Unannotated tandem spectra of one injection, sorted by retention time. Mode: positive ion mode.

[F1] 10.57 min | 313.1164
**33-100%** 257.072
**8-33%** 83.025	175.037	193.170	205.043	253.156	295.117
**0-8%** 91.049	149.027	183.109	201.156	213.182	227.118	231.124	239.143	241.272	267.306	269.164	271.218	283.241	285.163	296.190

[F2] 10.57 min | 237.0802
**33-100%** 116.966	195.033
**8-33%** 134.977
**0-8%** 105.032	152.987	227.922	237.077

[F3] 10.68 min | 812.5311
**33-100%** 207.953	605.658	627.614	725.514
**8-33%** 645.692	714.646
**0-8%** 454.345	458.839	528.245	545.173	548.287	594.263	606.681	628.473	674.308	723.929	727.205	727.942	753.610	781.365	794.150	795.644

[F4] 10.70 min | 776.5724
**33-100%** 591.657
**8-33%** 420.279	691.263	702.399	741.453	758.392	759.620	766.897
**0-8%** 235.015	352.324	370.187	372.099	392.167	481.301	506.455	590.569	672.240	678.302	694.596	700.899	718.220	733.111

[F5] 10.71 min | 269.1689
**33-100%** 229.920	269.168
**8-33%** 239.916	251.197
**0-8%** 95.084	97.100	109.100	121.100	123.115	128.952	135.115	137.131	149.131	179.032	181.031	191.021	211.909	215.177	223.202	227.922	228.926	233.188

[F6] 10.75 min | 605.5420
**33-100%** 95.084	109.100	605.542
**8-33%** 97.100	111.115	121.099	123.115	135.115	137.130	149.130	247.239	265.249
**0-8%** 93.069	107.084	111.079	125.131	151.146	153.125	157.127	165.162	249.251	267.265

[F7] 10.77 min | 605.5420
**33-100%** 587.212	588.223
**8-33%** 263.008	321.291	323.286	519.901	520.890	533.255	541.707	545.213	546.164	547.345	560.834	562.179	569.338	574.662	575.631	596.865
**0-8%** 249.048	498.927	570.366	597.472

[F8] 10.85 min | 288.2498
**33-100%** 106.085	288.249
**8-33%** 227.197
**0-8%** 177.065	178.068	226.213	265.937	270.239

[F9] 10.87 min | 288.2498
**33-100%** 106.010	227.161
**8-33%** 88.119	270.145	271.149
**0-8%** 163.126	177.032	178.127	179.058	184.121	188.988	190.022	199.220	227.974	229.016	232.027	243.274	244.117	244.908	246.913	253.201

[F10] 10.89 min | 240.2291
**33-100%** 222.234	223.135
**8-33%** 105.133	133.059	142.106	163.995	180.216	181.202	195.109	197.077	198.038	208.115	209.967
**0-8%** 107.070	112.054	134.113	154.001	165.126	182.218	183.068	204.803	212.930

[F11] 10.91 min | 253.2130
**33-100%** 235.134
**8-33%** 193.066	195.024	207.159	210.961	217.140
**0-8%** 111.091	119.140	125.133	137.137	151.134	161.160	165.170	169.046	175.181	177.007	179.177	189.146	197.153	209.040	225.226	236.183

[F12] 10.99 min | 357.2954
**33-100%** 316.854
**8-33%** 105.032	115.037	227.922	240.229	267.964	326.848
**0-8%** 91.053	128.952	209.912	237.918	258.804	265.935	268.968	270.133	271.130	276.811	279.952	287.004	298.843	301.116	317.856

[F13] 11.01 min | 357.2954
**33-100%** 114.994	245.166
**8-33%** 133.050	227.214	239.118	240.276	263.204	301.082	339.143	340.244	341.102
**0-8%** 171.212	221.185	269.181	295.082	296.954	311.152	312.999	314.108	321.142	322.239	325.249

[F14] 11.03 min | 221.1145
**33-100%** 163.144	193.189	203.146
**8-33%** 111.023	117.093	119.128	143.089	146.134	161.040	165.089	177.190	179.112	180.001
**0-8%** 136.933	151.016	175.099

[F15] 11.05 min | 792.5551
**33-100%** 607.453
**8-33%** 605.524	705.601	774.353	775.595
**0-8%** 361.423	374.683	608.083	609.299	628.395	704.303	707.218	719.221	730.327	744.764	747.885	759.239	764.309	769.042	770.940	778.570	784.078

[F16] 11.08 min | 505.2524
**33-100%** 447.200
**8-33%** 108.043
**0-8%** 111.049	121.026	127.163	128.975	138.117	195.878	239.977	269.839	293.081	353.182	369.673	388.003	391.140	394.287	505.245

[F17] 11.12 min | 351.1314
**33-100%** 305.134	333.239
**8-33%** 187.201	221.958	231.253	245.203	253.244	279.222	290.968	309.964	315.334	323.327	334.225
**0-8%** 145.192	203.190	239.191	268.949	275.982	287.949	293.100	295.106	329.280

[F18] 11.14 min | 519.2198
**33-100%** 233.090	463.158
**8-33%** 165.029	181.023	313.115	331.127	369.177	395.096	451.159	519.219
**0-8%** 133.100	151.049	175.012	203.080	227.043	231.073	251.100	283.107	339.034	382.206	387.187	407.096

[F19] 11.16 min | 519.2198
**33-100%** 451.178	463.193
**8-33%** 233.011	369.159
**0-8%** 281.088	313.164	337.181	379.099	399.181	434.225	434.827	459.002	461.732	475.779	477.332	493.041	500.501	501.262	502.182	503.169	510.483	511.127

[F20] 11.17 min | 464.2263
**33-100%** 171.136
**8-33%** 106.082	106.852	106.898	128.953	151.904	171.910	287.112	336.087

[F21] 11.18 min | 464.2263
**33-100%** 446.045	447.151	455.403
**8-33%** 315.380	404.084	406.100	419.444	420.116
**0-8%** 171.136	250.916	318.256	327.050	333.078	342.304	343.912	352.368	367.439	375.350	403.135	405.075	418.495	421.290

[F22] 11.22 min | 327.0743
**33-100%** 207.142	250.951
**8-33%** 105.113	205.120	223.206	253.264	267.104	281.188	309.143
**0-8%** 133.159	157.113	174.945	177.133	183.139	197.209	203.188	225.234	231.084	249.108	271.150	285.312	291.304

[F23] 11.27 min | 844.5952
**33-100%** 659.657
**8-33%** 746.649	757.604	813.236	826.852
**0-8%** 424.216	488.299	557.638	560.204	562.651	564.433	593.613	610.875	637.708	654.463	673.388	682.399	775.472	784.406	791.321	835.567	837.834

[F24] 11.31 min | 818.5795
**33-100%** 633.632	801.546
**8-33%** 538.587	634.565	731.562	783.422	803.514	818.587
**0-8%** 310.118	536.297	601.378	705.665	720.690	729.481	758.235	769.301	775.161	777.249	784.420	788.544	793.351	800.348

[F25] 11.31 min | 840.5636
**33-100%** 207.995
**8-33%** 120.965	133.084	277.211	633.576	655.554
**0-8%** 156.870	228.850	261.954	262.255	284.016	480.387	561.856

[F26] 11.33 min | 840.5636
**33-100%** 655.695	823.647
**8-33%** 208.009	633.768	742.728	753.646
**0-8%** 211.068	219.175	275.334	470.283	543.032	556.348	697.706	745.181	781.711	798.326	799.568	804.326	805.708	808.467	822.252	826.712

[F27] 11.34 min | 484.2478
**33-100%** 225.109
**8-33%** 155.104	395.201
**0-8%** 99.079	101.058	133.084	153.088	169.083

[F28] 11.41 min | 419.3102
**33-100%** 127.127	275.167	293.234	410.915
**8-33%** 85.105	149.021	375.147	401.191	402.294
**0-8%** 238.134	265.312	297.326	305.240	331.281	333.207	334.103	345.217	355.920	359.096	373.296	383.220	392.212

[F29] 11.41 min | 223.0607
**33-100%** 105.032	164.955	207.029	209.009	223.061
**8-33%** 145.063	205.098
**0-8%** 93.069	95.084	117.069	121.100	123.079	131.048	149.021	149.130	163.147	177.088	196.930	196.963	205.156	205.191	210.987

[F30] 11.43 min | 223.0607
**33-100%** 176.963	205.214	206.993
**8-33%** 151.089	167.101	179.108
**0-8%** 71.101	83.048	99.033	105.049	121.036	123.117	129.143	135.033	146.979	149.039	163.098	165.110	181.162	182.056	195.130	208.986

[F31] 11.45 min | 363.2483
**33-100%** 149.021	317.222	322.848
**8-33%** 104.999	133.085	199.145
**0-8%** 224.987	271.962	332.848

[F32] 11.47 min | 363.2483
**33-100%** 247.086	317.223
**8-33%** 99.116	149.038	265.152	303.044	345.206
**0-8%** 133.037	193.239	195.092	199.117	205.149	209.118	241.189	301.147	304.309	321.204	322.883	328.373	331.154	333.083	346.155

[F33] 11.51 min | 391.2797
**33-100%** 148.918	279.069
**8-33%** 113.075	166.929	261.067
**0-8%** 331.097	373.109	373.946

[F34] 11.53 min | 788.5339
**33-100%** 603.558
**8-33%** 770.840
**0-8%** 233.243	290.163	341.320	443.492	582.184	594.063	604.231	690.559	712.953	720.086	726.639	728.379	730.349	742.419	743.297	744.724	745.657	766.640	767.391	772.262

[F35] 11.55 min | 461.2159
**33-100%** 353.231	405.173
**8-33%** 443.308
**0-8%** 249.164	273.121	297.066	303.238	329.322	340.999	349.123	354.284	371.736	379.137	398.173	401.163	403.227	406.174	415.363	417.393	425.278	444.220	452.842

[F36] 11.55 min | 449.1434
**33-100%** 260.989	393.081	449.142
**8-33%** 337.019	409.781
**0-8%** 98.072	103.091	109.074	147.115	163.013	181.032	189.161	214.871	218.083	239.044	318.853	320.848	358.895	360.893	391.770	408.788	419.776

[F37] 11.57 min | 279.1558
**33-100%** 95.084	109.100	121.100	123.115	149.021	201.043	219.053	248.066	266.077
**8-33%** 93.069	105.032	107.084	123.079	125.094	135.115	137.131	149.130	161.057	161.131	173.129	238.083	261.218

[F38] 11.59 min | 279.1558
**33-100%** 204.905	261.108
**8-33%** 149.036	218.977	223.139	243.191	262.023
**0-8%** 95.019	123.035	134.140	165.111	167.010	173.095	183.069	209.179	215.153	233.269	235.193	237.128	237.850	244.214	251.252

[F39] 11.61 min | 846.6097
**33-100%** 661.740
**8-33%** 562.271	564.306	605.786	759.535	783.350	828.791
**0-8%** 295.161	476.292	525.457	554.382	560.512	565.268	582.425	591.019	606.665	639.654	643.610	681.198	688.366	788.680	810.720

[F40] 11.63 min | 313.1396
**33-100%** 91.053	105.032	107.048	111.042	129.053	149.021	183.099	207.114	255.886
**8-33%** 101.058	109.100	117.068	128.952	167.083	181.099	193.098	202.920	209.093	217.099	257.051	271.163	295.144

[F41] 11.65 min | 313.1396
**33-100%** 204.964	295.247
**8-33%** 91.060	149.021	183.113	207.085	239.107	267.262
**0-8%** 128.970	135.111	193.128	202.092	211.115	213.080	235.081	253.194	257.132	271.263	272.135	277.167	281.276	296.183

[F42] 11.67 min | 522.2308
**33-100%** 449.103	505.136
**8-33%** 466.132	503.993
**0-8%** 337.215	359.182	402.352	422.281	437.125	437.941	446.202	449.766	459.184	460.022	461.806	462.533	464.231	477.248	487.208	490.305	494.951	513.697

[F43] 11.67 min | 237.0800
**33-100%** 116.967	195.033
**8-33%** 134.977
**0-8%** 105.032	117.068	152.987	193.062	227.922	237.080

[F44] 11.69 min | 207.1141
**33-100%** 129.068	207.114
**8-33%** 91.053
**0-8%** 109.100	140.988	161.129	164.928	165.000	165.111	178.075	179.083	189.125	189.161	192.091

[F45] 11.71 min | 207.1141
**33-100%** 129.108	189.144
**8-33%** 151.050	165.191	179.082
**0-8%** 91.107	95.075	104.994	107.070	109.015	118.971	122.069	129.872	138.073	145.169	147.164	161.099	163.122	163.996	190.177	201.148

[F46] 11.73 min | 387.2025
**33-100%** 331.165
**8-33%** 326.915	342.050	351.202	355.359	369.318	370.233
**0-8%** 95.015	177.804	229.059	243.150	267.207	274.192	284.894	305.033	316.109	325.237	341.156	343.108	344.140	345.122	346.062

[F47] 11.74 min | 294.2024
**33-100%** 203.103	221.114	227.922	229.920
**8-33%** 154.095	161.094	205.021	224.172	235.890	237.917	239.914	253.918	263.914
**0-8%** 107.874	204.041	211.912	277.211

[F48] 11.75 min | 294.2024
**33-100%** 221.037	277.119
**8-33%** 276.333
**0-8%** 217.930	224.239	234.266	235.085	238.221

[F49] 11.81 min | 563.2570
**33-100%** 503.261	505.205	507.219	519.128	544.812	545.513	546.520	554.976
**8-33%** 363.055	445.286	459.061	461.310	462.241	465.150	495.300	499.318	501.473	504.212	519.972	531.487	536.980	551.755

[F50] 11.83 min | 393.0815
**33-100%** 337.006
**8-33%** 375.305
**0-8%** 149.046	150.032	154.904	251.031	263.170	275.281	280.287	281.186	290.318	307.863	333.147	334.093	335.116	338.106	347.386	365.917	374.375	376.408	384.202	384.850

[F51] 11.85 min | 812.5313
**33-100%** 207.890	605.569	627.637	714.611	725.531
**8-33%** 454.284
**0-8%** 356.401	530.836	548.236	606.660	628.540	645.742	727.016	751.603	753.335	758.951	766.323	769.827	776.522	777.545	795.542	803.942

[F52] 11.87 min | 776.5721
**33-100%** 591.610
**8-33%** 619.977	624.540	744.818	758.761	759.529
**0-8%** 339.268	357.291	377.023	392.806	411.212	506.407	544.316	546.249	675.926	689.345	704.071	718.442	719.229	727.421	732.883	747.363

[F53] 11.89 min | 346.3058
**33-100%** 328.205	329.209
**8-33%** 183.129	211.189	226.189	227.157	283.118	286.047	286.983	290.122	300.328	301.979	310.092
**0-8%** 105.067	202.980	225.033	289.210	303.212	315.144	318.208	320.005	338.160

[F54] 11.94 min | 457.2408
**33-100%** 439.279
**8-33%** 257.267	349.346	369.132	370.693	371.862	399.126	421.333	438.418	440.278	448.701	449.329
**0-8%** 267.937	298.079	352.040	358.944	375.378	396.765	397.957	411.198	414.944	422.685

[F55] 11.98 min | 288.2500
**33-100%** 106.085	227.197
**8-33%** 178.068	288.249
**0-8%** 177.065	226.214	228.047	265.938	270.239

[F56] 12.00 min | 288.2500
**33-100%** 106.073	227.249
**8-33%** 88.069	270.296	271.169
**0-8%** 134.881	149.040	178.147	215.940	226.126	228.084	241.942	243.292	253.152

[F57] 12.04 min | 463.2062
**33-100%** 354.187	355.189	406.157
**8-33%** 102.898	128.951	151.182	158.886	165.028	168.844	183.125	199.980	267.168	290.793	305.931	325.121	353.182	395.002	407.096	407.156

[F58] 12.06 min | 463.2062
**33-100%** 445.264	446.249
**8-33%** 299.335	307.116	343.328	353.168	354.128	355.217	377.922	402.700	403.653	404.393	405.364	406.206	407.141	410.200	417.347	418.869	454.324
**0-8%** 297.087	357.216	446.904

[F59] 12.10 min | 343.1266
**33-100%** 287.055
**8-33%** 231.107	243.158	283.090	325.161
**0-8%** 105.135	119.002	175.035	205.133	207.098	221.105	223.124	240.187	249.192	257.121	288.098	297.251	299.206	307.061	311.349	313.187	326.074

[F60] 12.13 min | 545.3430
**33-100%** 489.155	500.801	527.374	528.354
**8-33%** 227.103	313.149	337.137	350.993	353.200	435.307	461.236	482.493	483.266	485.110	486.567	487.383	501.460	502.133	509.159	510.388	529.271	536.831

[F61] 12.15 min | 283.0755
**33-100%** 265.239
**8-33%** 177.143	223.071	227.136	241.057	266.267
**0-8%** 89.120	115.099	127.124	133.117	151.079	173.129	181.076	212.254	236.274	237.147	239.111	239.916	248.242	255.191	264.318	267.082

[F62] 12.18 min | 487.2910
**33-100%** 375.167
**8-33%** 319.105	431.228
**0-8%** 219.111	263.042	431.132

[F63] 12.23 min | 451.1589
**33-100%** 387.189	395.083	433.179
**0-8%** 331.098	339.085	377.136	394.116	395.956	406.150	434.195	442.883

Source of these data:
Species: Homo sapiens
Mass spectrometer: LTQ Orbitrap Velos
Study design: Human Calu-3 lung cells were infected with pandemic H1N1 influenza virus (Cal04) or mock-infected, and lipids were profiled over a time course. Five biological replicates per condition and time point were collected.
This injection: extract: MPLEx chloroform/methanol, organic phase (lipids); time: 0 h; method: lipidomics LC-MS/MS, positive mode, C18 column, LTQ Orbitrap Velos; material: cultured lung cells, lipid extract; treatment: pandemic H1N1 influenza virus (Cal04); strain: Calu-3
Title: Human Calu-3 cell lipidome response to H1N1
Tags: omics, lipidomics, H7N9
MassIVE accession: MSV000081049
